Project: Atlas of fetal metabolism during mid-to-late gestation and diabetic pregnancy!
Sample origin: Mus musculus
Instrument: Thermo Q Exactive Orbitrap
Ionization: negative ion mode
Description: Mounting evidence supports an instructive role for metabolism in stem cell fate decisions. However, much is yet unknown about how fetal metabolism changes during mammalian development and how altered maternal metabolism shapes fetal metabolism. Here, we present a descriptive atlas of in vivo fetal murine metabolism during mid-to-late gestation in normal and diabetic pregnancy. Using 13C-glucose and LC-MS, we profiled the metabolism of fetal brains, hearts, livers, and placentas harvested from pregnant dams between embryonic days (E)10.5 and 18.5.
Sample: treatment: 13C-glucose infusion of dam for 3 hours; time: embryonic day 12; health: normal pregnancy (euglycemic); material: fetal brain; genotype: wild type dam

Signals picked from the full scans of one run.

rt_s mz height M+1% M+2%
315 358.072 3.8e4 - -
315 298.961 3.7e4 - -
315 437.037 3.1e4 - -
315 203.029 3.1e4 - -
315 406.070 2.9e4 - -
315 297.013 2.8e4 - -
315 460.689 2.6e4 - -
315 251.164 1.5e4 - -
315 409.072 1.5e4 - -
315 76.010 1.4e4 - -
315 129.999 1.2e4 - -
318 157.024 2.2e5 - -
318 621.106 1.2e5 16 -
318 191.025 5.8e4 - -
318 198.961 5.6e4 - -
318 632.148 5.3e4 - -
318 317.016 5.3e4 - -
318 199.076 5.0e4 - -
318 159.031 4.4e4 - -
318 643.088 4.0e4 - -
318 191.030 3.5e4 - -
318 132.101 2.3e4 - -
318 269.247 1.7e4 - -
318 229.070 1.3e4 - -
321 391.030 2.1e5 - -
321 99.007 1.7e5 - -
321 190.989 1.0e5 - -
321 399.049 1.0e5 - -
321 191.027 9.5e4 - -
321 191.048 8.4e4 - -
321 158.027 6.7e4 - -
321 443.044 6.5e4 - -
321 610.167 5.7e4 - -
321 381.029 5.5e4 - -
321 390.035 5.2e4 - -
321 129.001 5.1e4 - -
321 190.947 3.7e4 - -
321 129.022 3.6e4 - -
321 302.013 3.3e4 - -
321 315.001 3.2e4 - -
321 217.014 3.1e4 - -
321 365.034 3.1e4 - -
321 398.052 2.7e4 - -
321 503.054 2.6e4 - -
321 128.979 2.4e4 - -
321 254.994 2.3e4 - -
321 429.048 2.3e4 - -
321 286.990 2.3e4 - -
321 239.016 1.9e4 - -
321 349.050 1.8e4 - -
321 190.070 1.6e4 - -
321 219.076 1.4e4 - -
324 265.008 8.9e4 - -
324 413.044 8.4e4 - -
324 242.077 7.3e4 - -
324 388.079 6.4e4 - -
324 261.011 5.1e4 - -
324 363.071 4.6e4 - -
324 402.105 4.3e4 - -
324 261.004 4.2e4 - -
324 380.987 3.4e4 - -
324 373.100 3.2e4 - -
324 182.947 2.7e4 - -
324 182.979 2.5e4 - -
324 414.124 2.0e4 - -
324 305.000 2.0e4 - -
324 246.960 1.8e4 - -
324 450.977 1.5e4 - -
324 435.026 1.4e4 - -
324 282.270 1.4e4 - -
327 146.080 1.8e5 - -
327 373.001 1.7e5 11 -
327 190.987 6.5e4 - -
327 199.064 6.5e4 - -
327 191.044 6.2e4 - -
327 420.125 5.9e4 - -
327 363.104 5.7e4 - -
327 393.115 4.9e4 - -
327 152.533 4.9e4 - -
327 576.160 4.2e4 - -
327 129.023 3.7e4 - -
327 326.982 2.4e4 - -
327 433.191 2.3e4 - -
327 621.209 2.1e4 - -
327 127.038 2.0e4 - -
327 405.026 1.9e4 - -
327 116.055 1.8e4 - -
327 438.136 1.7e4 - -
330 182.954 7.8e4 - -
330 213.000 5.4e4 - -
330 371.972 3.5e4 - -
330 184.951 2.6e4 - -
330 116.073 2.5e4 - -
330 279.097 2.4e4 - -
330 432.105 2.3e4 - -
330 191.004 2.1e4 - -
330 351.069 2.1e4 - -
330 174.058 1.9e4 - -
330 93.043 1.7e4 - -
333 372.969 1.3e5 14 -
333 435.087 1.1e5 19 -
333 293.996 1.1e5 - -
333 184.966 5.2e4 - -
333 412.107 4.6e4 - -
333 153.029 4.2e4 - -
333 191.087 3.9e4 - -
333 239.565 2.9e4 - -
333 129.057 2.4e4 - -
333 275.001 1.6e4 - -
333 223.027 1.4e4 - -
333 100.021 1.3e4 - -
333 126.054 1.2e4 - -
333 430.118 1.2e4 - -
337 433.120 1.3e5 19 -
337 207.049 6.5e4 - -
337 171.076 5.6e4 - -
337 265.043 4.2e4 - -
337 398.098 3.4e4 - -
337 480.137 3.2e4 - -
337 116.074 3.1e4 - -
337 129.033 3.1e4 - -
337 188.938 3.0e4 - -
337 116.083 2.8e4 - -
337 238.092 2.5e4 - -
337 454.148 2.4e4 - -
337 166.956 2.2e4 - -
337 364.983 2.1e4 - -
337 148.061 2.0e4 - -
337 290.087 1.7e4 - -
337 202.070 1.5e4 - -
337 327.043 1.4e4 - -
340 128.070 2.3e5 - -
340 425.103 1.3e5 20 -
340 122.966 6.2e4 - -
340 391.569 5.0e4 - -
340 377.140 3.8e4 - -
340 302.134 2.5e4 - -
340 184.953 1.9e4 - -
340 210.059 1.8e4 - -
340 74.992 1.8e4 - -
340 156.941 1.4e4 - -
340 455.095 1.2e4 - -
343 143.044 1.2e5 - -
343 784.146 9.7e4 38 -
343 151.024 8.6e4 - -
343 150.040 3.6e4 - -
343 192.086 3.3e4 - -
343 240.053 2.5e4 - -
343 215.046 2.5e4 - -
343 290.028 2.4e4 - -
343 355.096 2.3e4 - -
343 140.976 2.1e4 - -
343 80.010 1.6e4 - -
343 138.940 1.4e4 - -
347 149.044 2.2e5 - -
347 122.974 1.7e5 - -
347 206.065 1.3e5 17 13
347 296.072 7.9e4 - -
347 209.075 3.3e4 - -
347 258.920 2.3e4 - -
347 420.142 2.1e4 - -
347 272.017 2.0e4 - -
347 133.032 1.8e4 - -
347 298.912 1.7e4 - -
347 421.166 1.5e4 - -
347 125.034 1.5e4 - -
347 209.089 1.5e4 - -
347 306.056 1.4e4 - -
350 173.055 2.3e5 - -
350 165.075 2.2e5 - -
350 254.014 1.4e5 - -
350 189.002 1.2e5 - -
350 140.984 1.2e5 - -
350 196.027 7.1e4 - -
350 218.029 6.8e4 - -
350 226.995 5.9e4 - -
350 145.060 4.9e4 - -
350 116.927 4.3e4 - -
350 127.997 3.6e4 - -
350 215.091 3.0e4 - -
350 254.069 2.6e4 - -
350 242.102 2.5e4 - -
350 283.077 2.3e4 - -
350 228.992 2.3e4 - -
350 194.904 2.3e4 - -
350 238.029 2.3e4 - -
350 173.956 2.1e4 - -
350 429.149 2.1e4 - -
350 205.081 2.0e4 - -
350 192.049 1.9e4 - -
350 115.050 1.9e4 - -
350 201.123 1.7e4 - -
350 269.053 1.6e4 - -
350 243.086 1.6e4 - -
350 220.935 1.4e4 - -
353 170.995 1.9e5 - -
353 212.022 1.9e5 - -
353 172.956 1.9e5 - -
353 131.044 1.4e5 - -
353 88.039 1.3e5 - -
353 187.107 1.2e5 - -
353 300.038 1.0e5 - -
353 128.008 8.2e4 - -
353 179.033 8.0e4 - -
353 114.050 5.3e4 - -
353 222.042 3.5e4 - -
353 154.945 3.5e4 - -
353 225.054 3.3e4 - -
353 234.060 3.3e4 - -
353 201.086 2.4e4 - -
353 308.056 2.2e4 - -
353 188.023 2.1e4 - -
353 406.900 2.1e4 - -
353 235.952 2.1e4 - -
353 343.061 2.0e4 - -
353 232.923 2.0e4 - -
353 200.022 2.0e4 - -
353 342.132 2.0e4 - -
353 112.986 1.9e4 - -
353 134.971 1.8e4 - -
353 167.052 1.8e4 - -
353 210.042 1.7e4 - -
353 177.039 1.7e4 - -
353 217.070 1.5e4 - -
356 383.120 2.4e5 18 -
356 354.030 1.3e5 - -
356 277.085 9.6e4 - -
356 166.016 9.2e4 - -
356 242.039 8.3e4 - -
356 413.134 7.6e4 - -
356 135.021 6.2e4 - -
356 272.060 6.0e4 - -
356 405.102 5.1e4 - -
356 292.046 5.1e4 - -
356 473.118 3.8e4 - -
356 481.150 3.5e4 - -
356 182.995 3.5e4 - -
356 594.207 3.4e4 - -
356 117.065 3.0e4 - -
356 182.929 3.0e4 - -
356 154.047 3.0e4 - -
356 317.110 2.9e4 - -
356 354.081 2.9e4 - -
356 172.045 2.7e4 - -
356 358.106 2.7e4 - -
356 215.102 2.5e4 - -
356 339.092 2.5e4 - -
356 336.058 2.4e4 - -
356 216.086 2.4e4 - -
356 217.117 2.1e4 - -
356 308.011 2.1e4 - -
356 310.128 1.8e4 - -
356 300.024 1.7e4 - -
356 269.098 1.3e4 - -
359 132.028 2.1e5 - -
359 334.990 1.4e5 - -
359 239.002 1.3e5 - -
359 348.085 1.2e5 - -
359 252.107 1.2e5 - -
359 229.047 7.6e4 - -
359 316.979 6.5e4 - -
359 114.059 4.9e4 - -
359 282.083 4.8e4 - -
359 372.092 4.3e4 - -
359 547.204 3.8e4 - -
359 162.039 3.6e4 - -
359 218.021 3.3e4 - -
359 333.993 3.2e4 - -
359 114.018 3.1e4 - -
359 223.071 3.0e4 - -
359 399.094 2.9e4 - -
359 309.098 2.7e4 - -
359 369.112 2.7e4 - -
359 182.945 2.5e4 - -
359 362.076 2.4e4 - -
359 140.000 2.3e4 - -
359 276.930 2.3e4 - -
359 213.076 2.1e4 - -
359 244.117 2.0e4 - -
359 163.038 1.9e4 - -
359 137.985 1.9e4 - -
359 232.092 1.6e4 - -
359 386.180 1.4e4 - -
363 211.038 9.8e4 - -
363 167.011 7.4e4 - -
363 135.044 5.4e4 - -
363 252.064 4.2e4 - -
363 114.058 3.3e4 - -
363 369.097 2.9e4 - -
363 273.027 2.2e4 - -
363 182.977 2.1e4 - -
363 178.053 1.9e4 - -
363 130.013 1.5e4 - -
366 295.082 2.1e5 12 -
366 137.035 1.2e5 - -
366 159.076 7.9e4 - -
366 363.152 5.7e4 - -
366 294.086 4.9e4 - -
366 356.064 3.2e4 - -
366 350.092 2.1e4 - -
366 175.023 1.9e4 - -
366 148.060 1.3e4 - -
369 341.170 1.9e5 18 -
369 245.113 1.4e5 11 -
369 220.081 6.3e4 - -
369 159.039 6.0e4 - -
369 339.190 5.0e4 - -
369 160.060 4.5e4 - -
369 141.065 4.2e4 - -
369 193.034 3.7e4 - -
369 502.274 3.4e4 - -
369 355.050 3.2e4 - -
369 175.071 3.1e4 - -
369 325.142 2.6e4 - -
369 290.067 2.6e4 - -
369 166.032 2.5e4 - -
369 227.102 2.1e4 - -
369 224.055 2.1e4 - -
369 160.948 1.7e4 - -
369 114.956 1.4e4 - -
372 236.076 9.4e4 - -
372 120.065 7.2e4 - -
372 347.108 3.4e4 - -
372 290.060 3.2e4 - -
372 365.118 3.1e4 - -
372 304.100 2.7e4 - -
372 88.002 2.4e4 - -
372 160.023 2.4e4 - -
372 132.065 2.3e4 - -
372 258.073 2.1e4 - -
372 139.036 2.0e4 - -
372 238.049 2.0e4 - -
372 183.101 1.2e4 - -
375 73.028 1.8e5 - -
375 262.128 1.8e5 - -
375 141.015 1.4e5 - -
375 135.069 1.2e5 - -
375 327.158 1.1e5 - -
375 185.005 9.2e4 - -
375 203.102 9.1e4 - -
375 383.201 7.7e4 - -
375 381.222 6.5e4 - -
375 182.955 6.4e4 - -
375 225.036 6.3e4 - -
375 83.012 5.8e4 - -
375 264.088 5.1e4 - -
375 542.326 4.9e4 - -
375 204.086 4.8e4 - -
375 544.305 4.5e4 - -
375 334.196 4.1e4 - -
375 195.073 3.8e4 - -
375 180.546 3.1e4 - -
375 224.998 3.1e4 - -
375 410.176 3.0e4 - -
375 344.130 2.2e4 - -
375 97.025 2.1e4 - -
375 365.191 2.0e4 - -
378 135.024 2.4e5 - -
378 99.043 2.0e5 - -
378 134.986 1.4e5 - -
378 160.096 1.2e5 - -
378 135.071 1.1e5 - -
378 309.045 8.2e4 - -
378 356.118 7.3e4 - -
378 178.107 6.4e4 - -
378 326.071 4.3e4 - -
378 182.896 4.2e4 - -
378 259.042 3.9e4 - -
378 206.102 3.7e4 - -
378 184.987 2.4e4 - -
378 144.101 2.3e4 - -
378 101.034 2.3e4 - -
378 173.117 2.3e4 - -
378 166.021 1.7e4 - -
381 116.033 2.0e5 - -
381 293.047 1.9e5 9 -
381 173.080 1.8e5 - -
381 345.102 1.4e5 - -
381 315.091 1.3e5 23 -
381 296.133 1.2e5 - -
381 157.010 5.7e4 - -
381 190.013 4.3e4 - -
381 406.146 2.3e4 - -
381 267.024 2.1e4 - -
385 142.915 1.1e5 - -
385 140.917 1.0e5 - -
385 313.021 4.7e4 - -
385 307.046 3.9e4 - -
385 353.088 3.8e4 - -
385 322.080 3.1e4 - -
385 310.076 3.0e4 - -
385 332.123 2.5e4 - -
385 400.107 1.6e4 - -
385 193.106 1.4e4 - -
388 146.080 2.1e5 - -
388 323.077 1.1e5 21 -
388 135.048 7.1e4 - -
388 309.062 5.7e4 - -
388 346.116 5.0e4 - -
388 406.126 4.7e4 - -
